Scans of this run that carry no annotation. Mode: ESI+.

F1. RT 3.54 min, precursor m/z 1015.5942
(337.2512,16)  (462.2652,100)  (463.2690,30)  (464.2715,15)  (480.2763,38)  (481.2782,10)  (482.2800,4)  (498.2862,22)  (499.2901,6)  (516.2978,8)

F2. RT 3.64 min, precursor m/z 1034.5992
(337.2511,12)  (462.2657,100)  (463.2692,33)  (464.2675,10)  (480.2758,49)  (481.2788,16)  (482.2783,5)  (498.2867,34)  (499.2900,11)  (516.2972,13)  (517.3002,4)  (1031.5933,9)  (1032.5978,6)

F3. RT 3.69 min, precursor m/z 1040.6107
(462.2656,67)  (463.2700,21)  (464.2669,9)  (465.2716,4)  (480.2768,70)  (481.2791,24)  (482.2780,10)  (498.2867,100)  (499.2927,32)  (500.2883,13)  (501.2862,4)  (516.2971,78)  (517.3033,21)  (518.2974,8)  (533.3242,19)  (534.3297,6)  (538.2789,16)  (1013.5692,6)  (1031.5969,96)  (1032.5989,60)  (1033.5994,31)  (1034.5991,9)

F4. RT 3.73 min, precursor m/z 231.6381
(105.0727,15)  (107.0906,11)  (108.0147,26)  (109.1040,8)  (119.0853,8)  (121.0992,12)  (126.0236,100)  (130.0704,9)  (143.0813,12)  (145.1024,22)  (147.1154,7)  (155.0872,10)  (157.0999,8)  (159.1204,12)  (170.0952,9)  (171.1184,19)  (175.1520,7)  (185.1339,12)  (186.0923,12)  (187.1453,8)  (197.1336,19)  (199.1502,20)  (201.1749,9)  (211.1488,18)  (213.1677,12)  (215.1775,8)  (225.1648,16)  (227.1776,12)

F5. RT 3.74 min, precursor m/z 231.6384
(95.0852,11)  (105.0724,13)  (107.0892,21)  (108.0172,22)  (109.1056,13)  (117.0715,13)  (119.0866,18)  (126.0237,100)  (131.0905,10)  (143.0882,14)  (145.1012,23)  (155.0844,10)  (157.1018,17)  (159.1196,11)  (169.1056,13)  (171.1222,12)  (172.1253,9)  (173.1329,15)  (175.1479,9)  (183.1196,17)  (185.1298,17)  (186.0939,22)  (186.1350,9)  (197.1295,11)  (199.1491,15)  (211.1441,15)  (223.1412,10)  (225.1615,11)

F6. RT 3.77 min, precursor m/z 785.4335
(337.2513,23)  (338.2502,5)  (462.2659,100)  (463.2707,35)  (464.2675,10)  (480.2773,36)  (481.2793,11)  (484.2359,10)  (485.2380,4)  (498.2895,16)  (499.2914,6)  (502.2500,5)  (516.2952,6)  (520.2673,8)  (538.2798,21)  (539.2830,7)

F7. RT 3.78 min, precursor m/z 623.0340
(218.1510,6)  (269.9393,6)  (289.9432,5)  (329.9572,4)  (331.9520,8)  (351.9572,8)  (391.9742,4)  (393.9714,24)  (413.9759,11)  (415.9704,16)  (455.9891,18)  (457.9804,7)  (475.9898,24)  (477.9882,39)  (478.9849,5)  (540.0060,100)  (541.0116,15)  (558.0182,32)  (623.0311,92)

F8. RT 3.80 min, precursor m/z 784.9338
(337.2516,21)  (338.2548,6)  (462.2663,100)  (463.2684,28)  (464.2640,9)  (480.2754,32)  (481.2787,10)  (484.2395,11)  (498.2876,17)  (516.3007,5)  (520.2672,6)  (538.2794,17)  (539.2838,5)

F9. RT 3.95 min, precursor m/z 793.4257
(337.2483,18)  (338.2546,5)  (462.2659,100)  (463.2680,34)  (464.2672,9)  (480.2784,38)  (481.2750,12)  (482.2791,4)  (484.2389,9)  (498.2835,24)  (499.2859,6)  (500.2101,9)  (502.2517,4)  (516.2997,9)  (520.2544,8)  (538.2692,10)  (539.2786,5)

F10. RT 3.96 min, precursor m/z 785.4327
(319.2415,5)  (337.2514,20)  (338.2569,5)  (462.2659,100)  (463.2696,32)  (464.2673,10)  (480.2760,34)  (481.2801,11)  (484.2376,12)  (485.2402,4)  (498.2875,15)  (499.2901,5)  (516.2966,5)  (538.2772,8)

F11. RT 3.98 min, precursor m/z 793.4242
(337.2395,12)  (462.2667,100)  (463.2199,9)  (463.2687,24)  (464.2822,92)  (465.2832,30)  (476.2879,8)  (480.2783,29)  (481.2794,8)  (482.2692,13)  (482.3059,14)  (484.2177,8)  (486.2515,10)  (500.2251,13)  (501.2155,11)  (508.2731,8)  (516.1789,11)  (516.2827,8)  (518.1894,9)  (518.2730,10)  (522.2851,14)  (523.2596,9)  (534.1762,8)  (536.1877,10)  (536.2358,11)  (554.2277,8)  (582.2587,8)  (726.8915,8)

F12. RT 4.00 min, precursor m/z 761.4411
(260.1972,5)  (339.2671,6)  (464.2811,100)  (465.2832,32)  (466.2835,11)  (482.2916,7)

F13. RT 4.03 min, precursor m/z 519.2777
(126.0233,14)  (161.1342,5)  (175.1481,7)  (189.1651,6)  (201.1644,16)  (208.0647,16)  (215.1805,8)  (227.1422,4)  (288.1268,5)  (321.2570,4)  (337.2498,12)  (338.2551,6)  (339.2671,19)  (340.2715,5)  (462.2665,15)  (463.2659,9)  (464.2804,100)  (465.2838,29)  (466.2815,13)  (486.2657,4)  (502.2307,25)  (503.2353,9)

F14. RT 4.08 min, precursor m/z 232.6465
(105.0736,15)  (107.0880,10)  (108.0127,14)  (109.1044,7)  (119.0866,12)  (121.1022,4)  (126.0238,100)  (127.0267,7)  (128.0239,5)  (131.0864,8)  (133.1013,14)  (135.1176,11)  (143.0861,5)  (145.1017,14)  (147.1188,22)  (149.1361,6)  (159.1186,19)  (161.1351,18)  (171.1185,7)  (173.1353,14)  (175.1508,4)  (183.1195,6)  (185.1337,5)  (187.1487,7)  (189.1647,6)  (197.1369,6)  (199.1471,7)  (201.1651,8)

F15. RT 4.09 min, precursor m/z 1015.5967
(337.2509,12)  (462.2651,83)  (463.2686,27)  (464.2801,100)  (465.2838,30)  (466.2831,9)  (480.2758,35)  (481.2802,11)  (482.2893,21)  (483.2924,5)  (498.2883,21)  (499.2942,7)  (500.2956,6)  (516.2981,8)  (522.2823,6)

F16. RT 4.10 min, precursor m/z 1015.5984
(337.2511,10)  (462.2655,68)  (463.2693,20)  (464.2806,100)  (465.2822,25)  (466.2856,9)  (480.2783,30)  (481.2813,8)  (482.2906,17)  (483.2940,5)  (498.2854,17)  (499.2908,5)  (500.2979,5)  (516.3020,6)  (522.2893,6)

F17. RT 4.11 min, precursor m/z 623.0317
(223.1460,5)  (287.9464,4)  (289.9479,7)  (291.9364,4)  (331.9500,10)  (333.9485,5)  (351.9592,8)  (353.9514,5)  (393.9700,18)  (395.9607,5)  (413.9760,14)  (415.9711,15)  (455.9847,18)  (457.9784,5)  (475.9933,23)  (477.9879,42)  (478.9818,5)  (540.0061,100)  (541.0092,11)  (558.0146,31)  (623.0305,97)

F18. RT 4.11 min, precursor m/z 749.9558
(464.2807,100)  (465.2847,31)  (466.2817,8)  (482.2903,10)

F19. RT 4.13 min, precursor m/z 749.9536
(339.2687,4)  (464.2811,100)  (465.2845,29)  (466.2825,9)  (482.2915,13)

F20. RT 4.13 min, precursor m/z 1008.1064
(462.2659,14)  (463.2701,4)  (464.2812,100)  (465.2839,30)  (466.2826,17)  (467.2807,8)  (480.2780,12)  (482.2916,43)  (483.2956,13)  (484.2939,6)  (498.2865,14)  (500.3022,16)  (501.3075,5)  (516.2976,9)  (522.2861,19)  (523.2916,4)  (999.6036,10)  (1000.6105,5)

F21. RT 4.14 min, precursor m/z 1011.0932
(462.2639,27)  (463.2723,6)  (464.2816,100)  (465.2816,26)  (466.2821,9)  (480.2749,23)  (481.2789,5)  (482.2914,40)  (483.2966,12)  (498.2842,20)  (499.2897,5)  (500.3023,16)  (501.3084,6)  (516.2982,13)  (522.2861,21)  (523.2905,6)  (999.6064,8)  (1000.6003,6)

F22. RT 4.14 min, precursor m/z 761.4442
(462.2651,14)  (463.2677,5)  (464.2808,100)  (465.2850,31)  (466.2803,10)  (482.2917,12)  (483.2907,4)  (486.2599,9)  (504.2763,8)  (522.2828,18)  (523.2880,6)

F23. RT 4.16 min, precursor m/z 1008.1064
(462.2644,14)  (463.2633,4)  (464.2820,100)  (465.2848,37)  (466.2818,16)  (467.2828,8)  (480.2782,11)  (482.2911,47)  (483.2943,15)  (484.2912,7)  (498.2890,15)  (499.2922,4)  (500.3028,20)  (501.3081,7)  (516.3007,10)  (522.2837,20)  (523.2885,6)  (999.6058,10)  (1000.6095,6)

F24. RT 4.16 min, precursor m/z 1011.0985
(462.2665,27)  (463.2698,5)  (464.2813,100)  (465.2847,28)  (466.2812,9)  (480.2767,22)  (481.2778,7)  (482.2910,41)  (483.2937,14)  (484.2974,5)  (498.2868,20)  (499.2919,6)  (500.3012,16)  (501.3043,5)  (516.2973,11)  (522.2861,24)  (523.2882,6)  (999.6021,9)  (1000.6127,6)  (1001.6071,4)

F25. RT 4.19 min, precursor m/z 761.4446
(330.2030,4)  (462.2654,14)  (464.2807,100)  (465.2845,33)  (466.2857,9)  (480.2790,4)  (482.2960,14)  (483.2989,4)  (486.2631,10)  (487.2691,4)  (504.2739,12)  (522.2838,29)  (523.2891,9)

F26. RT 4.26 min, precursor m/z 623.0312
(287.9476,4)  (289.9429,7)  (290.9253,5)  (291.9409,4)  (311.9484,5)  (331.9553,16)  (333.9492,4)  (351.9610,12)  (353.9566,7)  (373.9661,5)  (393.9708,23)  (413.9734,16)  (415.9727,16)  (455.9879,22)  (457.9860,8)  (475.9930,22)  (477.9893,37)  (478.9842,6)  (540.0060,100)  (541.0070,15)  (558.0161,35)  (623.0331,89)

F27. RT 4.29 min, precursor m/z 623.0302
(269.9402,4)  (287.9470,4)  (289.9414,6)  (290.9282,6)  (291.9403,4)  (331.9527,14)  (351.9580,8)  (353.9524,4)  (373.9662,4)  (393.9698,22)  (413.9771,15)  (415.9721,17)  (455.9877,19)  (457.9813,7)  (475.9951,20)  (477.9888,40)  (478.9819,5)  (540.0049,100)  (541.0072,12)  (558.0147,36)  (559.0239,4)  (623.0319,100)

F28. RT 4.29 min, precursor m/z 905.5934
(353.2469,23)  (354.2484,6)  (371.2576,7)  (388.2842,5)  (389.2678,15)  (390.2696,4)  (406.2926,100)  (407.2970,26)  (408.2971,4)  (464.2825,18)  (465.2859,6)

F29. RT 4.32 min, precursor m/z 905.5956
(353.2461,25)  (354.2507,8)  (371.2596,7)  (389.2654,16)  (390.2783,4)  (406.2932,100)  (407.2976,23)  (464.2814,28)  (465.2835,8)

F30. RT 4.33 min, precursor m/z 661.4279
(167.1541,28)  (168.1592,4)  (195.1517,25)  (223.1441,100)  (224.1497,11)  (229.1559,34)  (230.1507,4)  (320.1952,26)  (405.2837,9)  (433.2762,10)  (661.4247,6)

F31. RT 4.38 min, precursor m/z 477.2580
(120.0829,24)  (126.0246,17)  (131.0912,5)  (135.1162,7)  (159.0527,13)  (159.1201,7)  (161.1003,6)  (166.0810,9)  (173.0774,8)  (173.1330,8)  (175.1487,7)  (188.1489,6)  (195.1091,5)  (199.1491,7)  (201.1678,6)  (208.0670,5)  (211.1517,9)  (217.1611,13)  (219.0773,10)  (283.1878,6)  (285.1964,34)  (286.2037,9)  (315.1488,5)  (335.2327,7)  (345.2161,100)  (346.2223,18)  (353.2472,15)  (475.2819,8)

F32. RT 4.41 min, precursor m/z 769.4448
(339.2699,4)  (464.1774,4)  (464.2816,100)  (465.2840,36)  (466.2644,7)  (482.2893,18)  (483.2953,8)  (486.2578,7)  (500.3021,5)  (502.2319,5)  (504.2729,7)  (522.2833,38)  (523.2812,10)

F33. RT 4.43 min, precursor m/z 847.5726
(464.2817,100)  (465.2846,29)  (466.2857,7)  (482.2925,14)  (483.2957,4)  (500.3059,5)

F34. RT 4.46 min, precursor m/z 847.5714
(464.2816,100)  (465.2845,30)  (466.2815,7)  (482.2921,16)  (483.2965,5)  (500.3022,5)

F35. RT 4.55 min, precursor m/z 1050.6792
(464.2817,100)  (465.2833,31)  (466.2805,8)  (482.2931,45)  (483.2961,13)  (484.2935,6)  (500.3028,27)  (501.3026,9)  (517.3262,7)  (522.2894,6)  (999.6100,10)  (1000.6149,7)

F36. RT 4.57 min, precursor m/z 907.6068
(319.2400,4)  (337.2511,23)  (338.2552,7)  (354.2773,100)  (355.2796,26)  (372.2877,69)  (373.2903,18)  (390.2975,19)  (391.3017,6)  (408.3083,39)  (409.3122,10)  (464.2808,47)  (465.2852,14)  (482.2903,7)

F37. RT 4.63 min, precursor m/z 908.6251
(354.2762,9)  (372.2870,7)  (462.2651,10)  (464.2806,100)  (465.2839,26)  (466.2816,8)  (482.2921,19)  (483.2925,5)  (500.2998,7)

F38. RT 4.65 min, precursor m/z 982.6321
(429.2971,15)  (447.3094,15)  (464.2810,100)  (465.2852,27)  (466.2817,7)  (482.2943,14)  (483.2976,5)  (500.3090,7)  (500.3575,11)

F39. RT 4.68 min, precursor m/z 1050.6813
(462.2644,5)  (464.2812,100)  (465.2855,32)  (466.2859,8)  (482.2922,49)  (483.2949,13)  (484.2912,4)  (498.2915,4)  (500.3045,25)  (501.3048,8)  (517.3303,7)  (522.2861,6)  (999.6070,13)  (1000.6047,6)

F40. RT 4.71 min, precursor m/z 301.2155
(105.0725,22)  (117.0710,17)  (129.0697,14)  (130.0744,10)  (131.0850,10)  (137.0637,9)  (141.0682,10)  (143.0796,13)  (145.0953,12)  (147.0833,20)  (147.1189,14)  (155.0882,14)  (157.0886,15)  (158.1060,10)  (159.1234,14)  (169.1020,21)  (172.1198,12)  (187.1152,33)  (190.1587,12)  (199.1152,13)  (201.1036,10)  (217.1236,10)  (230.1058,18)  (245.0867,10)  (245.1293,100)  (246.1349,20)  (255.2258,9)  (286.1659,21)

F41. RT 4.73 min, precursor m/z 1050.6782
(399.3249,6)  (417.3369,5)  (453.3610,4)  (462.2690,11)  (464.1739,4)  (464.2822,100)  (465.2859,28)  (466.2801,6)  (480.2750,8)  (482.2923,40)  (483.2937,13)  (484.2902,5)  (497.2932,4)  (498.2884,7)  (500.3002,21)  (501.3079,7)  (516.2938,4)  (517.3344,7)  (522.2820,7)  (538.2837,5)  (550.3418,4)  (999.6012,9)  (1000.6201,4)

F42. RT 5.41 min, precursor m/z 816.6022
(252.2673,5)  (282.2781,100)  (283.2802,20)  (300.2889,23)  (301.2892,6)

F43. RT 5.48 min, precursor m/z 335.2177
(95.0885,27)  (107.0890,7)  (108.0124,12)  (109.1040,29)  (117.0730,8)  (119.0897,8)  (121.1068,7)  (126.0241,66)  (131.0867,13)  (133.1015,11)  (143.0867,11)  (145.1035,15)  (147.0786,10)  (157.0997,8)  (161.1108,10)  (171.1191,11)  (173.0986,7)  (187.1108,8)  (189.1321,9)  (193.1935,8)  (203.1085,7)  (213.1261,7)  (241.1985,8)  (283.2079,7)  (294.2397,7)  (305.2135,9)  (333.1994,7)  (335.2170,100)

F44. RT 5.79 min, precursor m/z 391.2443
(95.0907,8)  (105.0709,9)  (107.0836,7)  (111.0823,8)  (115.0256,7)  (115.0902,9)  (133.1005,7)  (139.0588,9)  (145.0692,13)  (147.1232,15)  (151.1131,7)  (171.1168,8)  (184.0787,7)  (185.0897,7)  (185.1360,11)  (187.1506,7)  (191.1106,7)  (191.1410,8)  (199.1463,8)  (203.1460,8)  (209.1241,7)  (291.1888,7)  (291.2867,7)  (349.1772,7)  (349.2857,11)  (375.2779,7)  (389.2270,55)  (391.2418,100)

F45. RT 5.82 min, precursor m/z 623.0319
(165.0944,12)  (245.9381,5)  (247.9297,5)  (269.9356,6)  (289.9416,10)  (290.9310,4)  (329.9522,6)  (331.9512,14)  (333.9435,5)  (351.9612,7)  (352.9430,4)  (353.9545,5)  (354.9443,5)  (373.9627,4)  (393.9702,24)  (395.9695,6)  (413.9740,13)  (415.9706,19)  (455.9853,22)  (457.9800,6)  (475.9879,23)  (477.9904,46)  (539.9034,6)  (540.0054,100)  (541.0093,11)  (558.0189,32)  (559.0161,5)  (623.0323,93)

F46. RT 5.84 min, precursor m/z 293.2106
(95.0525,21)  (95.0912,7)  (105.0712,6)  (107.0825,12)  (109.0699,6)  (109.1039,10)  (121.0616,5)  (121.1020,8)  (131.0893,6)  (133.0908,5)  (145.0980,5)  (147.0891,7)  (147.1200,5)  (149.0954,11)  (151.0869,9)  (151.1147,100)  (152.1239,5)  (159.1159,6)  (161.1389,9)  (163.1175,7)  (164.1151,7)  (165.1226,13)  (179.1014,6)  (223.1334,11)  (273.1643,5)  (275.1964,5)  (276.1983,5)  (291.2715,6)

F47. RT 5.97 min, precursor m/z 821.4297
(165.0928,27)  (166.0957,12)  (199.0213,8)  (469.3625,100)  (470.3654,31)  (471.3706,5)  (645.3971,55)  (646.3992,20)  (647.4005,5)  (821.4279,13)

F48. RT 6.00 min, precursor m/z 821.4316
(165.0920,26)  (166.0947,10)  (199.0222,8)  (469.3639,100)  (470.3666,25)  (471.3637,4)  (645.3944,48)  (646.4009,19)  (647.4085,5)  (821.4317,11)

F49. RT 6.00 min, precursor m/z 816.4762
(165.0922,100)  (166.0958,12)  (447.3802,10)  (469.3575,5)

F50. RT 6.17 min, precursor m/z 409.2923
(95.0938,13)  (98.0698,9)  (107.0876,13)  (109.1068,7)  (112.0822,9)  (119.0861,8)  (130.0570,9)  (130.0891,16)  (147.1106,14)  (157.1024,7)  (161.1360,7)  (172.1362,8)  (173.1323,12)  (175.1475,7)  (184.0788,7)  (185.1275,7)  (189.1245,9)  (192.1780,10)  (237.2206,7)  (279.2030,8)  (311.2298,7)  (311.2577,17)  (343.2118,8)  (364.2256,6)  (407.2070,20)  (407.2453,18)  (407.2760,17)  (409.2891,100)

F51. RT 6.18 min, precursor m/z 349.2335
(95.0937,15)  (107.0480,6)  (107.0877,7)  (109.0646,8)  (109.1107,8)  (117.0737,8)  (119.0530,6)  (119.0763,6)  (121.0684,10)  (121.1043,16)  (131.0900,6)  (133.1014,7)  (141.0720,7)  (147.1195,10)  (149.0984,13)  (151.1146,8)  (171.0931,9)  (183.1239,10)  (187.1093,6)  (189.1241,6)  (198.1351,8)  (203.1389,7)  (217.1435,6)  (223.1120,8)  (347.2102,13)  (347.2437,7)  (347.3520,6)  (349.2325,100)

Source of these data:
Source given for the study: animalia
Mass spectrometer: maXis
Preparation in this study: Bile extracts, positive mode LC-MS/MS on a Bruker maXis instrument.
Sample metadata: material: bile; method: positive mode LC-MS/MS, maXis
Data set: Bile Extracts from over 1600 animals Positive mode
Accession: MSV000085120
